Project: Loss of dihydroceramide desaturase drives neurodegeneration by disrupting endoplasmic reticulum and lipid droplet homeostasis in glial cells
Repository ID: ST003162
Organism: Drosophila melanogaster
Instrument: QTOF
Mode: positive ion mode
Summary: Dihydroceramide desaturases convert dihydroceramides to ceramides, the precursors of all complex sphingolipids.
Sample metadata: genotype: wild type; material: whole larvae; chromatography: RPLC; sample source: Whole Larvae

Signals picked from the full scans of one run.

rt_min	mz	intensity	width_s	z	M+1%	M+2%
16.84	317.241	4.5e3	17	-	-	-
16.84	951.280	1.8e3	5	1	84	77
16.84	966.296	1.3e3	4	1	72	-
16.84	924.269	5.8e3	6	1	93	83
16.85	225.210	3.2e3	15	-	-	-
16.85	241.222	2.8e3	16	-	-	-
16.85	160.181	2.4e3	15	-	-	-
16.85	369.257	1.7e3	18	-	-	-
16.86	798.600	3.7e3	9	1	51	-
16.86	242.919	1.6e3	16	-	-	-
16.87	158.963	1.3e3	12	-	-	-
16.88	363.231	1.8e3	16	-	-	-
16.89	563.407	5.4e3	13	1	38	-
16.89	652.623	2.2e3	10	1	50	-
16.89	748.486	2.0e3	7	1	49	-
16.89	548.437	3.7e3	13	-	-	-
16.90	542.478	2.4e3	21	1	52	-
16.91	726.504	3.9e3	6	1	49	-
16.91	303.226	1.6e3	16	-	-	-
16.92	628.551	4.5e3	5	1	42	-
16.92	240.229	1.7e3	14	-	-	-
16.93	425.214	1.8e3	19	-	-	-
16.93	90.977	1.8e3	14	-	-	-
16.94	614.535	2.5e3	7	1	52	-
16.94	441.298	2.2e3	18	-	-	-
16.94	239.225	7.2e3	16	-	-	-
16.94	687.544	6.8e3	7	1	50	14
16.95	266.244	1.5e3	17	-	-	-
16.96	104.107	2.1e3	14	-	-	-
16.96	744.586	1.5e3	6	-	-	-
16.97	88.087	3.8e3	20	-	-	-
16.97	709.524	2.7e3	7	1	48	-
16.98	113.081	3.4e3	7	-	-	-
16.98	164.922	1.6e3	14	-	-	-
16.99	226.952	2.0e3	15	-	-	-
16.99	606.509	5.4e3	6	1	45	-
16.99	318.242	1.4e3	18	-	-	-
16.99	227.207	1.4e3	21	-	-	-
17.00	355.242	1.7e3	15	-	-	-
17.01	627.438	6.7e3	5	1	40	17
17.02	752.521	3.4e3	7	1	47	-
17.03	777.548	7.2e3	5	1	51	-
17.03	793.523	1.8e3	5	1	48	-
17.04	970.554	2.9e3	10	-	-	-
17.05	889.686	5.1e3	9	-	-	-
17.05	912.525	1.6e3	10	-	-	-
17.06	841.529	5.5e3	8	-	-	-
17.06	791.057	1.8e3	6	1	41	-
17.06	770.605	1.5e3	6	-	-	-
17.06	908.516	1.4e3	10	-	-	-
17.07	884.526	1.7e3	9	1	50	49
17.07	813.553	1.4e3	7	2	106	-
17.07	987.531	1.4e3	10	-	-	-
17.08	958.530	2.9e3	9	-	-	-
17.08	980.511	2.5e3	10	1	66	-
17.08	844.536	2.4e3	8	1	71	43
17.08	184.074	1.6e3	6	-	-	-
17.08	934.521	1.6e3	17	-	-	-
17.08	971.558	1.4e3	10	-	-	-
17.08	969.502	1.4e3	10	-	-	-
17.08	1170.845	1.4e3	4	1	44	-
17.09	890.689	3.0e3	8	1	35	-
17.09	1151.363	2.5e3	5	2	119	-
17.09	880.535	2.4e3	8	-	-	-
17.09	1185.354	2.2e3	4	2	138	-
17.09	843.530	2.2e3	9	-	-	-
17.09	665.583	1.9e3	13	1	61	-
17.09	903.522	1.5e3	10	1	48	-
17.09	896.545	1.5e3	11	-	-	-
17.09	913.529	1.4e3	9	-	-	-
17.09	1542.144	9.3e3	5	1	115	57
17.09	1520.162	9.3e3	5	1	89	46
17.09	1542.646	4.5e3	4	2	241	-
17.09	779.556	2.2e3	8	2	76	-
17.09	1230.342	1.9e3	5	2	117	-
17.09	1191.336	1.5e3	6	2	134	-
17.09	1193.841	1.3e3	5	2	93	-
17.10	919.545	5.2e3	9	-	-	-
17.10	801.547	3.3e3	8	-	-	-
17.10	773.080	2.4e3	5	-	-	-
17.10	881.539	2.4e3	8	2	63	-
17.10	1196.349	2.3e3	5	2	125	-
17.10	828.560	2.1e3	11	1	60	-
17.10	1531.147	1.8e3	4	2	170	-
17.10	1204.844	1.7e3	6	2	124	-
17.10	959.532	1.4e3	9	-	-	-
17.10	853.558	1.4e3	8	-	-	-
17.11	902.519	2.8e3	9	-	-	-
17.11	790.556	2.3e3	6	1	55	-
17.11	804.621	1.4e3	9	-	-	-
17.12	868.545	6.8e3	15	-	-	-
17.12	842.527	4.8e3	9	-	-	-
17.12	964.532	2.4e3	10	1	72	-
17.12	986.529	2.2e3	10	-	-	-
17.12	1193.339	1.4e3	6	-	-	-
17.13	883.518	2.8e3	8	-	-	-
17.13	920.548	1.8e3	9	-	-	-
17.13	1318.062	1.8e3	5	1	88	52
17.13	935.525	1.7e3	12	-	-	-
17.14	623.609	2.3e3	5	1	64	-
17.14	687.558	1.9e3	10	-	-	-
17.14	654.566	1.7e3	6	1	47	-
17.15	574.460	3.5e3	5	-	-	-
17.15	594.556	1.4e3	3	-	-	-
17.16	570.472	8.9e3	7	1	41	11
17.16	1175.364	2.6e3	5	2	122	-
17.16	580.540	2.6e3	4	1	33	-
17.17	637.624	3.3e3	6	-	-	-
17.17	575.430	3.3e3	5	-	-	-
17.17	591.402	2.2e3	5	1	43	-
17.18	575.458	1.6e3	6	-	-	-
17.19	785.085	3.3e3	5	-	-	-
17.19	1568.157	1.7e3	5	1	103	68
17.19	1546.174	1.6e3	6	1	93	46
17.19	909.533	2.3e3	7	-	-	-
17.20	1188.372	3.2e3	4	2	135	-
17.21	990.547	2.5e3	7	-	-	-
17.21	960.529	1.5e3	8	1	93	-
17.22	944.557	8.9e3	8	1	60	18
17.22	797.591	5.7e3	5	2	94	-
17.22	892.543	2.6e3	8	-	-	-
17.22	928.534	2.4e3	8	1	62	-
17.22	984.544	2.3e3	8	1	51	-
17.22	870.551	2.1e3	9	1	76	39
17.22	906.550	2.1e3	8	1	77	50
17.22	910.540	1.6e3	7	1	50	-
17.22	1594.676	1.5e3	5	2	271	-
17.23	1201.379	5.7e3	5	2	143	-
17.23	915.701	4.4e3	8	1	63	22
17.23	1594.174	3.7e3	4	1	114	61
17.23	996.568	2.5e3	7	1	62	-
17.23	748.583	7.7e3	8	1	43	15
17.23	1572.191	3.3e3	5	1	94	48
17.23	869.547	2.4e3	15	-	-	-
17.23	1012.544	2.3e3	9	-	-	-
17.23	854.575	1.6e3	8	-	-	-
17.23	991.550	1.6e3	7	1	54	-
17.23	922.558	1.3e3	9	1	67	-
17.24	895.564	2.1e3	8	-	-	-
17.24	938.539	1.4e3	10	-	-	-
17.24	770.568	1.3e3	10	-	-	-
17.25	798.601	4.6e3	7	1	36	-
17.25	1006.525	2.4e3	8	-	-	-
17.26	603.422	2.0e3	7	1	50	-
17.26	637.478	1.5e3	7	1	49	-
17.27	495.441	8.5e3	6	1	36	8
17.27	596.489	2.7e3	8	1	55	-
17.27	513.450	1.7e3	4	1	37	-
17.28	285.243	7.2e3	6	1	19	-
17.28	614.571	2.7e3	6	1	39	-
17.28	803.564	7.4e3	6	1	52	23
17.28	819.539	1.6e3	7	1	62	-
17.28	490.337	1.5e3	77	-	-	-
17.29	601.443	2.6e3	7	1	43	-
17.32	90.977	1.4e3	9	-	-	-
17.33	790.560	5.2e3	7	1	51	-
17.33	812.550	2.0e3	14	1	50	-
17.33	266.244	1.4e3	9	-	-	-
17.34	80.948	1.4e3	6	-	-	-
17.35	317.241	3.3e3	8	-	-	-
17.35	654.566	2.8e3	6	1	54	-
17.35	225.210	2.6e3	7	-	-	-
17.36	591.402	7.4e3	5	1	41	21
17.36	239.225	5.8e3	7	-	-	-
17.36	629.396	2.5e3	5	1	48	-
17.36	640.550	1.6e3	5	1	53	-
17.36	638.608	1.6e3	23	1	50	-
17.37	241.222	2.2e3	7	-	-	-
17.38	613.423	2.6e3	5	1	55	-
17.38	123.089	1.8e3	21	-	-	-
17.38	303.226	1.6e3	6	-	-	-
17.38	609.470	1.5e3	7	-	-	-
17.38	226.952	1.5e3	8	-	-	-
17.40	608.467	3.3e3	6	-	-	-
17.40	898.477	2.0e3	9	-	-	-
17.41	629.433	1.7e3	5	-	-	-
17.42	640.587	5.6e3	6	1	43	13
17.42	1099.907	4.8e3	5	1	73	29
17.42	830.489	3.5e3	9	1	50	-
17.42	834.599	1.8e3	8	1	67	-
17.42	816.577	1.4e3	9	-	-	-
17.43	285.243	5.4e3	5	1	21	-
17.43	778.476	2.1e3	8	-	-	-
17.43	916.483	1.5e3	9	1	59	-
17.43	796.583	8.6e3	9	1	60	19
17.43	539.467	2.2e3	5	1	55	-
17.43	612.556	1.6e3	5	-	-	-
17.43	824.473	1.5e3	9	1	69	-
17.44	521.456	9.7e3	5	1	36	10
17.44	756.550	3.0e3	13	1	43	-
17.44	1502.015	2.5e3	7	-	-	-
17.44	786.517	1.9e3	5	1	72	-
17.44	626.574	1.8e3	6	1	49	-
17.44	808.496	1.5e3	9	-	-	-
17.44	420.322	1.4e3	28	-	-	-
17.45	1121.267	1.9e3	6	2	112	-
17.46	805.643	9.8e3	6	1	45	20
17.46	1458.050	9.5e3	5	1	97	42
17.46	1480.032	4.9e3	6	1	126	53
17.46	791.626	2.1e3	6	1	59	-
